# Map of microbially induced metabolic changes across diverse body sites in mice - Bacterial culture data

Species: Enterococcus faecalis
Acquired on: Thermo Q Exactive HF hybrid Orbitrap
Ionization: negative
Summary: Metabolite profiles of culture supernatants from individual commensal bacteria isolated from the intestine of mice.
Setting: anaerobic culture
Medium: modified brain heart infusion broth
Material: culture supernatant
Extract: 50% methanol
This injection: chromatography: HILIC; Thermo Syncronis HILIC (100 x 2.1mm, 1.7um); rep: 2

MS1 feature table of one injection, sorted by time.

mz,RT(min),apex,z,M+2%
294.129,4.66,3.3e4,-,-
285.144,4.66,3.2e4,-,-
188.941,4.66,2.8e4,-,-
216.050,4.66,2.6e4,-,-
172.041,4.66,2.2e4,-,-
370.160,4.66,1.9e4,-,-
226.743,4.66,1.2e4,-,-
228.959,4.67,1.1e5,-,-
325.183,4.67,9.3e4,1,-
252.086,4.67,9.1e4,1,-
355.994,4.67,8.5e4,-,-
245.059,4.67,8.2e4,-,-
283.978,4.67,7.4e4,-,-
321.172,4.67,7.0e4,1,-
242.012,4.67,6.9e4,-,-
318.998,4.67,4.9e4,-,-
280.983,4.67,4.7e4,-,-
381.128,4.67,4.2e4,-,-
185.092,4.67,2.4e4,-,-
358.124,4.67,2.3e4,-,-
494.260,4.67,1.8e4,-,-
151.947,4.67,1.6e4,-,-
153.022,4.67,1.6e4,-,-
457.192,4.67,1.5e4,-,-
277.072,4.68,8.9e4,-,-
311.167,4.68,7.6e4,1,-
127.648,4.68,7.0e4,-,-
128.423,4.68,6.8e4,-,-
85.999,4.68,6.2e4,-,-
225.965,4.68,5.8e4,-,-
374.101,4.68,5.4e4,-,-
339.999,4.68,4.7e4,-,-
266.983,4.68,4.3e4,-,-
139.006,4.68,4.2e4,-,-
297.151,4.68,3.8e4,-,-
96.960,4.68,3.8e4,-,-
197.025,4.68,3.8e4,-,-
226.052,4.68,3.7e4,-,-
246.933,4.68,3.4e4,-,-
233.929,4.68,3.3e4,-,-
351.999,4.68,2.7e4,-,-
266.077,4.68,2.7e4,-,-
265.147,4.68,2.6e4,-,-
98.949,4.68,2.6e4,-,-
439.030,4.68,2.5e4,-,-
243.930,4.68,2.4e4,-,-
280.055,4.68,2.4e4,-,-
320.996,4.68,2.4e4,-,-
322.039,4.68,2.3e4,-,-
243.954,4.68,2.1e4,-,-
249.077,4.68,2.1e4,-,-
153.868,4.68,1.7e4,-,-
294.145,4.68,1.7e4,-,-
222.043,4.68,1.6e4,-,-
348.969,4.68,1.6e4,-,-
123.970,4.68,1.6e4,-,-
127.242,4.68,1.5e4,-,-
430.082,4.69,1.1e5,1,-
105.960,4.69,9.8e4,-,-
191.030,4.69,6.1e4,-,-
258.074,4.69,4.9e4,-,-
228.986,4.69,4.8e4,-,-
287.123,4.69,4.3e4,-,-
373.991,4.69,4.1e4,-,-
355.094,4.69,4.1e4,-,-
194.962,4.69,3.5e4,-,-
419.155,4.69,3.2e4,-,-
364.036,4.69,2.9e4,-,-
218.066,4.69,2.9e4,-,-
82.029,4.69,2.7e4,-,-
214.071,4.69,2.5e4,-,-
332.960,4.69,2.3e4,-,-
88.988,4.69,2.1e4,-,-
317.868,4.69,2.1e4,-,-
157.930,4.69,2.0e4,-,-
182.009,4.69,1.8e4,-,-
209.949,4.69,1.7e4,-,-
127.456,4.69,1.6e4,-,-
128.617,4.69,1.6e4,-,-
310.996,4.70,8.7e4,-,-
121.029,4.70,5.8e4,-,-
189.040,4.70,5.4e4,-,-
312.996,4.70,5.4e4,-,-
229.936,4.70,5.3e4,-,-
307.059,4.70,5.0e4,-,-
346.972,4.70,4.2e4,-,-
329.041,4.70,3.3e4,-,-
128.417,4.70,3.1e4,-,-
311.135,4.70,2.8e4,-,-
128.386,4.70,2.7e4,-,-
276.034,4.70,2.7e4,-,-
127.685,4.70,2.4e4,-,-
182.093,4.70,2.3e4,-,-
191.972,4.70,1.7e4,-,-
269.939,4.70,1.7e4,-,-
130.230,4.70,1.7e4,-,-
121.971,4.70,1.3e4,-,-
127.668,4.70,1.1e4,-,-
128.047,4.71,1.1e5,1,100
293.141,4.71,8.2e4,-,-
